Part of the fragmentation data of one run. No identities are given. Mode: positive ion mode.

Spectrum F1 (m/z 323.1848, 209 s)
323.1882 999
135.0804 523
107.0858 501
95.0860 486
86.0969 473
93.0703 469
91.0547 435
109.0651 430
81.0705 428
99.0444 411
123.0805 381
83.0497 374
125.0962 330
149.0959 328
305.1785 323
95.0494 323
289.1839 301
153.0907 290
119.0870 276
111.0806 276
102.0553 275
137.0958 264

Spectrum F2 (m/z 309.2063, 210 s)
125.0961 999
83.0496 634
123.0806 599
99.0444 571
149.0960 515
309.2092 512
291.1999 484
107.0858 465
85.0289 465
95.0859 457
109.0650 424
93.0703 373
163.1117 369
135.0803 358
119.0870 333
109.1014 329
133.1011 319
273.1891 316
81.0704 314
121.1013 310
85.0653 308
105.0701 299

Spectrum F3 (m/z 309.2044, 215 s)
309.2088 999
137.0596 814
99.0444 807
162.0674 731
291.1999 664
123.0805 658
107.0494 641
107.0858 624
133.0647 621
125.0961 582
163.1116 568
235.0749 511
93.0703 507
105.0701 486
95.0859 485
81.0704 473
161.0595 441
109.0650 429
147.0803 424
119.0857 400
121.1013 397
135.0803 396

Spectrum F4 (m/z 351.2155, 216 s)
351.2140 999
99.0444 149
101.0600 140
333.2047 137
293.1737 132
183.1015 126
107.0858 106
95.0860 102
149.0962 97
93.0703 96
123.0805 93
109.0663 92
209.1201 88
95.0495 86
81.0703 85
121.1013 80
119.0857 79
125.0976 77
167.1066 77
109.1014 75
165.0907 75
135.0803 72

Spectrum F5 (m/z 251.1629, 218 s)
251.1623 999
169.1222 270
93.0703 256
133.1012 255
111.0443 219
233.1531 214
123.0806 195
85.0653 175
107.0870 171
125.0963 161
109.0650 150
151.1116 149
105.0701 140
95.0859 140
175.1116 131
111.0807 127
81.0704 126
147.1169 116
119.0871 114
99.0455 112
135.0821 111
95.0495 102

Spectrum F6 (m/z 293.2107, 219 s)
275.2046 999
107.0858 972
95.0859 785
93.0703 732
123.0805 715
81.0704 705
119.0856 671
133.1012 633
125.0961 587
147.1166 586
99.0443 584
121.1012 568
127.1117 566
109.0650 561
149.0961 547
127.0754 510
111.0807 507
109.1014 492
95.0496 471
145.1010 469
151.1117 451
99.0808 449

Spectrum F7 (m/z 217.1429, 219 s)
135.1168 999
217.1464 944
153.1272 647
107.0857 362
97.0652 307
81.0704 289
159.1188 261
95.0859 256
93.0703 246
131.0855 168
145.1012 168
83.0860 164
119.0858 154
97.1026 153
159.0803 145
121.1012 145
79.0556 144
109.1016 143
189.0909 131
111.0819 128
157.1013 125
161.0959 118

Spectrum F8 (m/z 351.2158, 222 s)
351.2202 999
99.0444 338
125.0961 302
333.2052 253
209.1169 205
183.1016 192
107.0858 181
293.1736 163
149.0959 162
123.0805 157
95.0859 154
109.0650 149
93.0702 145
315.1949 144
167.1064 138
125.0598 131
121.1013 130
135.0803 124
101.0599 123
165.0910 123
81.0704 118
119.0857 118

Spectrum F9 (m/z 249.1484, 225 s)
185.1322 999
231.1378 989
93.0703 841
249.1520 823
203.1460 698
107.0494 649
119.0856 485
105.0702 440
137.0595 399
107.0858 389
123.0820 389
79.0548 378
125.0963 378
91.0546 360
121.1012 354
81.0704 328
95.0859 319
133.1010 314
129.0699 298
95.0495 286
221.1530 280
135.0821 277

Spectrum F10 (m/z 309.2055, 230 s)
309.2091 999
291.1945 983
125.0961 813
107.0857 726
123.0805 692
99.0444 666
151.1115 658
93.0702 636
95.0859 631
99.0808 622
293.2156 557
109.1014 557
81.0704 544
275.2047 533
133.1011 514
119.0856 511
109.0650 493
273.1891 471
137.0960 468
149.0959 468
167.0702 462
121.1014 456

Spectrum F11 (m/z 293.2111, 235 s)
107.0857 999
95.0859 954
233.1323 950
275.2047 871
293.2152 863
99.0443 823
123.0805 819
105.0701 769
93.0702 747
81.0703 745
91.0546 693
149.0960 684
119.0857 635
121.1012 634
151.1116 625
133.1011 604
109.0649 585
206.1569 563
109.1013 557
99.0818 520
125.0961 512
127.1133 500

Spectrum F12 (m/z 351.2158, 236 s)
351.2201 999
99.0444 134
107.0858 123
125.0962 121
95.0869 120
93.0713 114
209.1169 112
123.0820 103
109.0651 100
81.0704 94
121.1012 94
111.0808 90
95.0495 89
149.0979 87
119.0857 87
165.0907 84
133.1012 83
333.2101 80
183.1019 78
137.0961 75
135.0821 74
145.1008 70

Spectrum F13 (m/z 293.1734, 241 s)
293.1771 999
107.0858 601
95.0859 527
99.0444 472
93.0703 465
123.0806 464
149.0960 434
81.0704 397
121.1012 397
133.1012 397
109.0650 395
147.1168 372
275.2048 355
109.1014 353
125.0961 349
275.1680 340
119.0857 337
135.0803 334
111.0807 323
105.0702 303
99.0807 296
137.0961 295

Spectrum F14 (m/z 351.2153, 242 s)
351.2140 999
95.0859 195
107.0858 139
99.0444 126
93.0703 119
123.0805 112
125.0977 107
109.0650 103
333.2105 97
121.1012 93
109.1013 90
81.0704 87
105.0702 79
153.0912 75
111.0807 74
133.1028 74
149.0980 73
135.0821 72
97.0653 70
147.1166 69
119.0855 69
165.0934 67

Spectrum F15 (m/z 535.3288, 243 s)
535.3279 999
125.0961 79
89.0601 69
107.0857 64
137.0595 59
335.1832 52
477.2827 49
401.2165 49
109.0650 46
95.0860 43
81.0704 42
93.0703 42
227.1269 41
95.0496 41
111.0806 40
123.0808 38
419.2427 38
99.0445 37
309.1654 37
149.0959 36
379.2080 34
393.2261 34

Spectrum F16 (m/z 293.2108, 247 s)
151.1116 999
95.0495 706
107.0858 534
95.0859 482
93.0702 444
275.2046 428
81.0704 427
149.0960 394
99.0808 375
121.1012 375
109.1014 363
163.1115 362
119.0856 348
277.2202 331
123.0805 327
133.1028 312
105.0702 306
99.0444 304
125.0977 285
135.1167 283
109.0650 276
147.1167 264

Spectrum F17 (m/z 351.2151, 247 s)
351.2138 999
107.0858 46
81.0704 44
95.0859 42
93.0703 41
99.0443 40
333.2107 34
125.0961 34
123.0805 33
109.0650 33
109.1015 29
133.1013 29
119.0857 28
149.0960 26
95.0496 26
121.1013 25
153.0907 25
97.0653 25
135.0805 23
151.1119 22
105.0702 21
167.1087 21

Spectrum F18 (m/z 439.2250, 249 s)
125.0977 999
95.0860 899
149.0961 882
107.0859 822
93.0713 795
95.0496 757
227.1273 728
81.0704 700
99.0455 689
109.0651 681
109.1027 640
121.1014 615
135.0822 556
163.1115 551
111.0819 534
213.1149 534
119.0859 534
97.1016 517
352.1298 515
133.1011 503
145.1012 473
83.0861 461

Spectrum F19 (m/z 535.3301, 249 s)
535.3278 999
477.2827 104
125.0961 96
335.1822 70
107.0858 67
419.2416 67
393.2251 64
89.0602 63
137.0598 60
99.0443 58
93.0704 56
149.0961 54
517.3210 53
123.0807 53
109.0649 53
309.1678 52
184.0731 48
95.0859 47
133.1011 45
133.0859 45
121.1013 44
95.0495 44

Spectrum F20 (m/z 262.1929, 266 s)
228.2319 999
262.1929 861
226.2526 85
226.2172 35
83.0861 32
81.0704 31

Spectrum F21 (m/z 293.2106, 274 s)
275.2000 999
107.0857 527
149.0959 504
95.0495 434
151.1115 417
93.0702 410
81.0703 387
133.1010 382
125.0961 370
95.0858 367
137.0959 358
121.1012 354
109.1014 316
119.0870 309
107.0506 303
147.1166 286
105.0701 270
79.0547 261
276.2033 244
91.0546 226
83.0860 220
163.1114 219

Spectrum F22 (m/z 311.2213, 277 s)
293.2102 999
95.0859 880
275.2000 832
109.1014 749
125.0961 737
81.0704 712
93.0703 662
107.0494 621
107.0857 562
155.1065 543
121.1012 537
311.2257 526
147.0438 417
99.0807 415
101.0600 412
151.1115 398
119.0856 395
97.1014 385
127.1117 383
83.0860 370
111.0443 365
209.1167 363

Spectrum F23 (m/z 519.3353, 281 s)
519.3337 999
107.0858 105
125.0960 104
95.0859 78
81.0704 74
109.1013 68
93.0703 62
109.0650 60
121.1012 59
149.0958 58
123.0807 55
89.0602 53
99.0442 50
97.0651 49
135.0804 48
97.1015 46
95.0494 45
147.1167 44
105.0703 43
111.0806 43
151.1117 43
83.0861 43

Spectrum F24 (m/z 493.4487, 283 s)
230.2475 999
264.2083 370
231.2508 147
228.2318 133
266.2053 86
265.2117 64

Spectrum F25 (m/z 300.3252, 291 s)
240.2316 999
300.3252 996
241.2350 140
83.0860 33

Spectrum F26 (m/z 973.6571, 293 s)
268.2629 999
269.2661 188
371.3261 115

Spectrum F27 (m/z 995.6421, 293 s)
393.3082 999
394.3115 236
335.3026 204
290.2449 167
126.0526 163
268.2630 118
393.2598 44
336.3057 41
291.2478 32

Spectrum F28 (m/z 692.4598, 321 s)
89.0612 999
133.0879 558
283.2687 343
87.0455 284
95.0871 270
107.0872 245
109.1028 226
125.0979 214
81.0713 212
177.1150 200
184.0764 182
227.1318 178
341.2736 174
80.0559 164
102.0692 153
121.1030 150
97.1028 147
83.0870 146
93.0715 138
119.0873 130
167.1094 128
189.1151 127

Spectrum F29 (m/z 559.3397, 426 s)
279.0267 999
222.9644 773
335.0893 157
280.0297 123
204.9540 85
281.0282 74
127.0213 64
223.9674 62
95.0496 59
128.9229 55
261.0202 46
149.0981 45
188.9767 44
222.9441 44
183.0840 39
224.9603 37
117.0924 33

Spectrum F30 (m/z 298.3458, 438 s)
298.3460 999
89.0602 39
87.0454 31
258.2832 28
268.2674 27
283.1790 26
99.0933 24
133.0878 23
240.2351 21
81.0713 20
83.0866 20
95.0869 19
97.1020 18
175.0983 11
112.0881 10
158.1918 10
85.1023 10
100.0768 10
186.2231 10
239.2404 9
111.1182 9
109.1021 8

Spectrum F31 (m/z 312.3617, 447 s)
312.3617 999
268.2634 143
239.1530 29
91.0557 27
89.0609 25
85.1024 24
133.0874 22
107.9683 21
269.2694 16
90.9778 10
165.0099 7
271.1686 7
220.8871 7
254.1416 7
177.1143 6
204.1272 6
86.0805 5
161.0831 5
109.1025 5
267.1492 5
109.0773 5
83.0870 5

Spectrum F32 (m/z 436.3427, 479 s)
149.0231 999
266.9134 171
167.0346 125
414.7844 108
248.9026 91
150.0281 86
229.8653 54
216.9945 53
121.8575 52
206.1320 50
128.0803 45

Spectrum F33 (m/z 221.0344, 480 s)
198.0183 999
200.0164 355
90.9771 219
119.0493 179
178.1222 166
157.9739 145
111.9684 140
139.9648 131
154.0286 94
221.0345 88
163.0407 72
91.0555 66
199.0249 64
153.9821 59
129.9796 36
135.0444 32

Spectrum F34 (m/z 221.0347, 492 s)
198.0183 999
200.0196 320
90.9771 153
178.1225 125
119.0507 111
154.0288 96
199.0226 79
221.0343 75
163.0407 38
174.9868 37
199.9993 35
135.0450 31

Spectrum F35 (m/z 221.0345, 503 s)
198.0183 999
200.0165 338
90.9771 144
178.1250 109
221.0345 94
119.0494 76
154.0305 69
199.0244 58

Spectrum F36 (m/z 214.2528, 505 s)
214.2524 999
192.9488 225
176.9406 171
193.0058 152
84.9611 150
95.0865 94
157.0270 94
148.9784 66
204.9356 55
158.9290 40
95.0501 40
155.1093 36
198.1511 36
148.9660 35
174.9942 34
90.9488 33
183.9139 33
149.9423 32
109.0662 29

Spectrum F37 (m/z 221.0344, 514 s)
198.0184 999
200.0166 337
90.9771 218
178.1250 150
119.0507 122
221.0345 104
199.0244 70
154.0308 67
163.0410 59
91.0556 53

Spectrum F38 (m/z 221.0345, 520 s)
198.0184 999
200.0165 319
90.9771 215
178.1226 127
119.0493 125
154.0288 91
163.0410 80
221.0376 74
199.0244 61
135.0453 46

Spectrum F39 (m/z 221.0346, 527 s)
198.0184 999
200.0196 326
90.9771 241
178.1250 119
119.0490 95
154.0307 94
221.0346 80
163.0409 70
199.0237 61
174.9868 56
199.9992 39

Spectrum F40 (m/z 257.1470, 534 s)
140.0681 999
234.9555 108
257.1499 70
217.9617 61
95.0865 43
141.0732 42
253.8834 40

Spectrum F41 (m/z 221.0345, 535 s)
198.0183 999
200.0195 332
90.9771 203
178.1223 117
221.0343 109
119.0492 106
163.0408 55
154.0308 52
174.9870 46
199.9990 38
199.0229 36

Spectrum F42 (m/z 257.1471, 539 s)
140.0681 999
257.1508 113
234.9559 111
217.9616 64
141.0721 62
197.8922 36
253.8850 35
215.9041 33
200.9206 33

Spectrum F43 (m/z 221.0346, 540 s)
198.0183 999
200.0196 345
90.9771 298
178.1230 161
119.0493 142
221.0342 125
154.0305 92
199.0244 77
163.0400 54
91.0554 30

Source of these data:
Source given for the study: environmental samples
Mass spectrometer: Q Exactive
Extract: 50% ethanol swab
Material: surface swab
Setting: roommates apartment
Project: MS Human Habitat Group 4
Keywords: Room, floor, furniture, environment
